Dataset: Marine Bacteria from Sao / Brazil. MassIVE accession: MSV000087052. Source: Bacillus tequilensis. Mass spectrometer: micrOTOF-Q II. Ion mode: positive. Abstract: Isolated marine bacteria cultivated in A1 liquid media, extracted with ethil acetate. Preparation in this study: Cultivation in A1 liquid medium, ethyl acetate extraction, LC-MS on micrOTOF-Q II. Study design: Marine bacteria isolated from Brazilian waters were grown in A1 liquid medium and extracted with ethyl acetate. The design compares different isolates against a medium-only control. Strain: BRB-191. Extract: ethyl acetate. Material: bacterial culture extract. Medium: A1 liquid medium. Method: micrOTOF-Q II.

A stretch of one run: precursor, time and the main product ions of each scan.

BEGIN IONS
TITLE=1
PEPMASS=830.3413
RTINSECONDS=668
260.094 100
261.094 37
262.116 24
283.099 20
407.164 14
425.190 10
412.313 9
284.099 9
424.169 7
497.202 7
263.130 6
313.118 5
631.167 5
408.164 5
END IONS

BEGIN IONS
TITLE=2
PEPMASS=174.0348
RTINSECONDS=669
103.052 100
130.062 73
128.050 36
102.038 35
116.048 31
129.040 29
114.043 24
146.058 22
115.037 18
117.056 18
112.013 13
122.030 13
134.078 12
156.044 11
END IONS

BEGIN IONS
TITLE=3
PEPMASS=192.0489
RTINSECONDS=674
103.052 100
102.042 40
130.064 32
174.041 26
116.045 22
173.033 21
104.052 17
129.055 14
146.018 9
107.054 9
118.059 9
132.042 8
121.011 7
105.060 7
END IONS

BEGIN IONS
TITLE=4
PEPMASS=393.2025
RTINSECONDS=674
393.200 100
375.200 29
282.123 22
259.147 21
376.184 19
260.144 16
106.066 12
377.152 10
285.118 10
374.150 9
347.160 9
391.207 8
118.058 6
374.267 6
END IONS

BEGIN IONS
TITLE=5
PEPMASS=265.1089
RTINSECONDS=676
95.009 100
125.041 80
95.080 58
141.087 53
106.063 39
126.063 27
123.076 17
97.036 16
133.075 15
129.057 15
117.059 15
113.039 14
120.047 14
96.011 13
END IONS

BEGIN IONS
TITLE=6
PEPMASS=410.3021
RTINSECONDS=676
410.303 100
98.093 53
258.115 6
396.286 5
380.295 4
391.167 3
126.129 3
368.294 3
345.119 3
267.178 3
392.163 3
393.159 2
286.153 2
394.160 2
END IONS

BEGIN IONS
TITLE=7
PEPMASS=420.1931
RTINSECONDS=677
420.199 100
297.125 21
106.063 20
280.101 19
402.181 18
307.148 17
318.107 17
418.358 16
284.120 14
107.050 13
401.178 13
298.136 11
404.152 11
418.179 10
END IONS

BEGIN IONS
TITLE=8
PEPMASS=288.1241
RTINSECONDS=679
148.039 100
141.091 78
130.036 50
95.083 32
120.043 23
123.081 15
270.137 10
131.036 8
125.060 8
142.093 7
92.047 6
149.048 5
102.032 4
91.052 4
END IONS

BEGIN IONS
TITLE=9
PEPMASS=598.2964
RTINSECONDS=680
598.298 100
310.105 59
311.109 15
125.001 9
324.130 4
312.124 3
184.074 3
104.103 3
316.121 2
98.980 2
578.186 2
END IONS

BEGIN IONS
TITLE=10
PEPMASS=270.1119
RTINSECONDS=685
270.113 100
167.074 10
111.043 8
106.067 6
119.047 4
252.115 4
142.097 3
115.052 3
122.001 3
253.093 3
268.140 3
104.054 3
110.054 3
113.037 3
END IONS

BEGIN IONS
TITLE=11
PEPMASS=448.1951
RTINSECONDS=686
430.190 100
269.102 37
431.185 30
270.117 25
283.122 23
432.183 17
446.335 16
268.095 16
413.147 14
384.141 13
429.142 13
256.098 12
301.133 12
428.162 12
END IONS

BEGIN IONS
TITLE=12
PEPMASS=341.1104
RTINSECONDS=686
305.093 100
107.048 90
323.103 40
261.104 21
103.053 16
306.090 14
91.051 14
131.029 13
259.092 13
339.178 12
325.114 12
106.072 11
149.058 10
322.108 9
END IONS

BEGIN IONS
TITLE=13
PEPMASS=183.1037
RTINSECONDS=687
109.100 100
183.102 58
115.038 45
125.058 30
95.079 28
105.074 25
91.053 21
113.060 19
137.091 18
127.072 17
111.095 13
110.118 13
114.060 13
166.026 13
END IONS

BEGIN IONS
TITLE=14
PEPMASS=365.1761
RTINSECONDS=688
331.142 100
363.184 56
106.066 54
103.054 51
346.173 32
330.247 31
91.048 28
348.125 28
307.169 27
332.147 26
349.155 26
299.113 25
118.065 25
289.116 22
END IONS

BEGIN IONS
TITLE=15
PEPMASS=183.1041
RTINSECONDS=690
109.100 100
183.102 44
107.056 17
103.053 17
91.051 15
99.075 13
122.068 13
95.079 11
113.057 11
111.053 9
125.053 9
123.088 8
97.032 8
110.098 6
END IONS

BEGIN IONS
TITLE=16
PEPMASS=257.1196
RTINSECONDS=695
115.052 100
105.070 21
91.049 20
129.055 15
121.082 11
110.029 11
123.076 10
103.050 9
112.049 9
243.076 9
116.043 8
95.073 8
135.086 8
170.080 7
END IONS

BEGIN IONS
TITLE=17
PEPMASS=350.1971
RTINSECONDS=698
332.185 100
350.192 47
303.151 40
290.142 35
333.188 15
276.154 11
278.140 10
291.139 9
285.137 8
269.102 7
115.054 6
91.047 6
123.078 6
135.086 5
END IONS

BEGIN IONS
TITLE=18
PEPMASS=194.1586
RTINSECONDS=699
93.058 100
121.077 92
108.077 75
133.078 64
146.106 62
134.094 61
119.060 60
106.064 56
124.017 54
107.068 49
120.079 44
176.216 41
103.059 39
94.061 39
END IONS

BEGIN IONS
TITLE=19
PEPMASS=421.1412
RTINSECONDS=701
274.071 100
403.136 18
256.066 17
110.057 13
419.243 12
419.139 10
275.078 9
404.195 9
106.067 7
260.085 7
311.127 7
402.189 6
401.118 6
405.138 5
END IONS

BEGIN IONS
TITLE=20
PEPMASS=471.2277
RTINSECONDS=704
331.147 100
332.159 90
311.102 82
469.204 73
454.197 70
299.114 61
330.129 60
453.180 59
106.061 53
130.064 49
307.109 46
438.193 44
280.109 43
362.095 42
END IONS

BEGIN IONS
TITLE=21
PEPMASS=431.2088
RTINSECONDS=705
106.064 100
429.314 18
277.133 17
269.101 14
148.076 11
429.178 9
412.313 7
107.050 7
287.115 6
292.112 6
413.187 6
395.320 6
282.114 5
98.094 5
END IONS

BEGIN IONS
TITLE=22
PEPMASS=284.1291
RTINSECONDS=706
282.103 100
267.083 45
268.089 44
105.064 39
134.073 39
265.122 37
256.092 30
108.055 28
103.044 24
107.058 23
269.100 23
130.058 22
266.100 19
154.070 18
END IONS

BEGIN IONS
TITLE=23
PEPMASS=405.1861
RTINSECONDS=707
283.107 100
284.113 19
405.189 7
386.144 5
370.159 4
END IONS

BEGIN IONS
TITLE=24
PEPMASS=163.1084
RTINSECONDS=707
105.069 100
103.046 13
106.071 12
122.094 8
94.061 7
107.040 6
92.043 5
END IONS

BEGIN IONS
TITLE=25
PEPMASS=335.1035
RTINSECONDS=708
335.104 100
317.093 98
318.092 20
156.042 12
130.063 10
299.080 9
132.041 7
319.099 7
128.045 4
105.073 3
271.109 3
300.076 3
END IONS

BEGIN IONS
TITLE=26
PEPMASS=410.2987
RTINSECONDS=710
98.093 100
396.291 15
408.270 13
395.288 10
106.063 9
271.148 8
397.297 8
261.111 7
107.088 7
355.287 6
394.278 6
105.068 6
108.071 6
391.167 5
END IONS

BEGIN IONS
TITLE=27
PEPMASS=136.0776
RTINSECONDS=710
91.049 100
94.062 26
119.067 26
95.071 20
118.066 20
END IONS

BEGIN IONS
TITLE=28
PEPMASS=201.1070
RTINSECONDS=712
115.054 100
116.050 48
119.049 46
91.049 41
120.041 39
105.069 32
107.054 31
118.040 28
201.103 25
103.055 16
121.048 16
160.086 11
102.037 11
117.058 10
END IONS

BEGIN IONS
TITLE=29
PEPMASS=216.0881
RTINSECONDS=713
98.003 100
103.054 27
112.020 26
130.060 19
113.029 13
117.063 9
145.066 9
102.046 9
158.098 9
91.047 9
115.051 8
180.078 8
118.076 8
95.050 8
END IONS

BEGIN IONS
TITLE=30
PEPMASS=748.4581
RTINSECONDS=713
748.462 100
602.428 1
335.097 1
287.101 1
402.219 1
462.194 1
340.099 1
349.149 1
371.203 1
477.190 1
745.297 1
415.222 1
405.243 1
347.172 1
END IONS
